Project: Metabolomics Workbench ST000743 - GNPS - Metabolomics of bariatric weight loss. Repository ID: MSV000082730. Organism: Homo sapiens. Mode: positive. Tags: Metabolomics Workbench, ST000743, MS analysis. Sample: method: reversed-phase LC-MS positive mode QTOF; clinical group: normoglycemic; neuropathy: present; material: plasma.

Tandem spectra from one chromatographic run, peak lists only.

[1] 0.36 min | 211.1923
88.1105 / 1000; 105.0291 / 47; 149.0550 / 54; 151.0783 / 45; 193.0801 / 60; 193.1181 / 35

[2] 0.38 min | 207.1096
104.9881 / 25; 124.9234 / 94; 149.0185 / 29; 190.0727 / 33; 207.1097 / 1000

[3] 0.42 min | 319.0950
136.9402 / 603; 138.9384 / 1000; 218.9428 / 263; 220.9413 / 529; 234.9176 / 36; 236.9155 / 328; 274.9122 / 31; 319.0978 / 612

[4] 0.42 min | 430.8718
136.9397 / 785; 234.9171 / 1000; 332.8938 / 871; 430.8693 / 269

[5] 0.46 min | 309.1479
112.8965 / 724; 136.9398 / 163; 144.9280 / 73; 210.8715 / 169; 226.9856 / 85; 227.0408 / 49; 227.0641 / 48; 234.9105 / 62;
249.0257 / 31; 249.0572 / 33; 249.1521 / 35; 291.1969 / 26; 309.1442 / 1000

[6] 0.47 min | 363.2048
136.9774 / 38; 138.9736 / 28; 160.9032 / 24; 212.0303 / 26; 258.0296 / 52; 265.0651 / 24; 280.8944 / 33; 280.9560 / 42;
281.1086 / 30; 284.0211 / 32; 302.0248 / 75; 318.9515 / 68; 346.0174 / 358; 363.2036 / 1000

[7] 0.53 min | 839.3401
425.1352 / 494; 453.1657 / 1000; 839.3381 / 129

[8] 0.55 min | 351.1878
104.9982 / 14; 177.0880 / 13; 219.1772 / 11; 252.9232 / 12; 268.9985 / 12; 269.1713 / 24; 291.0747 / 17; 291.1098 / 8;
291.1315 / 17; 307.1970 / 13; 310.1404 / 13; 333.1899 / 31; 333.2775 / 13; 351.1870 / 1000

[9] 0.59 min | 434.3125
107.0860 / 35; 119.0859 / 484; 120.0889 / 327; 121.0924 / 84; 135.0803 / 190; 136.0836 / 141; 137.0861 / 56; 282.1410 / 83;
283.1436 / 97; 399.2083 / 30; 416.2158 / 47; 417.2174 / 1000

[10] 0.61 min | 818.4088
119.0854 / 81; 281.1380 / 49; 387.1791 / 275; 404.2059 / 206; 415.2115 / 1000; 432.2377 / 623; 818.4122 / 379

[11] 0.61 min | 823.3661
409.1606 / 261; 437.1927 / 1000; 453.1675 / 42; 823.3641 / 405

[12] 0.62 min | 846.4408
119.0856 / 128; 135.0803 / 49; 281.1379 / 113; 295.1166 / 35; 397.2002 / 39; 415.2100 / 1000; 432.2367 / 541; 846.4413 / 200

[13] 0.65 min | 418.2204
119.0484 / 16; 119.0853 / 393; 120.0895 / 302; 121.0927 / 92; 133.0650 / 22; 135.0800 / 44; 136.0835 / 24; 281.1209 / 14;
284.1469 / 21; 383.1554 / 25; 383.2729 / 20; 400.2012 / 13; 401.2059 / 30; 418.2188 / 1000

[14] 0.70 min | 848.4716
119.0857 / 136; 120.0888 / 57; 135.0799 / 33; 281.1372 / 57; 282.1412 / 44; 415.2110 / 689; 416.2144 / 1000; 417.2176 / 648;
432.2375 / 385; 433.2408 / 562; 434.2438 / 383

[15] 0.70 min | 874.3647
119.0852 / 33; 415.2095 / 182; 416.2300 / 11; 432.2366 / 105; 443.2079 / 225; 457.1797 / 12; 458.1736 / 11; 459.1701 / 19;
459.1935 / 16; 459.2474 / 16; 460.1806 / 26; 460.2375 / 220; 569.2289 / 14; 874.3565 / 1000

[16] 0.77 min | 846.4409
119.0856 / 93; 281.1380 / 76; 415.2104 / 1000; 432.2370 / 345; 846.4412 / 182

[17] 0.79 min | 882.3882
453.1663 / 295; 454.1699 / 301; 467.1826 / 943; 468.1866 / 1000; 882.3873 / 590

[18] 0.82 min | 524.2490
331.1300 / 99; 377.0930 / 42; 387.1937 / 80; 395.1013 / 153; 433.1548 / 78; 451.1646 / 1000; 507.2293 / 84; 524.2509 / 203

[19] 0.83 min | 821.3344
407.1820 / 725; 437.1935 / 885; 453.1667 / 1000

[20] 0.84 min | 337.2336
59.0633 / 346; 133.0665 / 21; 201.0442 / 11; 279.0901 / 40; 319.1267 / 11; 319.2636 / 16; 320.3035 / 19; 337.2311 / 1000

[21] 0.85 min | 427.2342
59.0635 / 203; 89.0577 / 8; 293.2505 / 7; 363.3274 / 19; 373.3086 / 13; 391.3142 / 13; 391.3386 / 10; 392.2923 / 11;
409.3147 / 6; 409.3306 / 12; 410.2875 / 12; 410.3193 / 33; 427.2349 / 1000

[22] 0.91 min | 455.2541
59.0634 / 350; 119.0858 / 30; 438.2359 / 56; 453.7260 / 14; 455.2516 / 1000

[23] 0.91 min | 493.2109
59.0639 / 172; 88.1123 / 80; 97.0780 / 137; 175.0133 / 92; 331.1316 / 267; 377.0924 / 157; 387.1974 / 171; 395.1046 / 440;
433.1562 / 306; 449.1372 / 74; 451.1628 / 1000; 457.3667 / 105; 475.3654 / 110; 476.1982 / 75

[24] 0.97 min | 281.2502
105.0700 / 73; 107.0860 / 38; 121.0318 / 39; 123.0313 / 52; 133.0643 / 529; 135.0802 / 114; 149.0234 / 625; 150.0256 / 910;
151.0275 / 1000; 206.0928 / 70; 207.0922 / 205; 245.2276 / 54; 263.2376 / 98; 281.2470 / 238

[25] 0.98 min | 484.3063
88.1131 / 322; 133.0864 / 30; 305.2507 / 28; 327.1988 / 86; 333.2776 / 30; 385.3442 / 31; 389.3443 / 103; 403.3509 / 251;
413.3370 / 263; 421.3712 / 56; 431.3517 / 586; 449.3620 / 406; 467.3686 / 599; 484.3056 / 1000

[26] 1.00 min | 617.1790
177.1148 / 23; 305.2637 / 23; 339.2259 / 16; 453.1584 / 28; 453.1784 / 16; 460.2823 / 57; 499.1798 / 20; 557.1549 / 28;
557.3342 / 20; 557.3594 / 18; 558.1744 / 141; 581.3614 / 21; 600.4437 / 76; 617.1774 / 1000

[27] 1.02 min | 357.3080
59.0627 / 772; 189.1257 / 74; 227.0510 / 112; 239.1287 / 42; 256.9624 / 65; 284.1113 / 215; 296.9676 / 35; 321.2440 / 36;
322.2799 / 103; 339.2220 / 37; 340.1753 / 362; 340.2661 / 75; 340.3521 / 75; 357.3115 / 1000

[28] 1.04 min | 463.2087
59.0645 / 161; 88.1120 / 77; 120.0899 / 41; 147.0177 / 54; 296.9396 / 43; 342.0145 / 58; 381.1230 / 117; 399.3228 / 63;
417.3123 / 97; 433.1940 / 144; 445.3248 / 91; 445.3419 / 40; 446.1063 / 53; 463.2124 / 1000

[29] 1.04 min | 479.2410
243.0184 / 12; 270.2431 / 7; 335.1375 / 12; 417.1610 / 10; 419.1858 / 219; 443.3303 / 14; 444.1974 / 7; 449.1791 / 7;
461.1887 / 10; 462.3322 / 8; 477.7169 / 7; 479.2364 / 1000

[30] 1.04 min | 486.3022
71.0598 / 145; 88.1132 / 487; 173.1313 / 104; 383.1194 / 120; 391.3588 / 200; 397.3507 / 121; 405.3642 / 209; 415.3477 / 519;
415.3720 / 169; 433.3640 / 1000; 451.3723 / 471; 469.2525 / 516; 469.3474 / 197; 469.3833 / 678
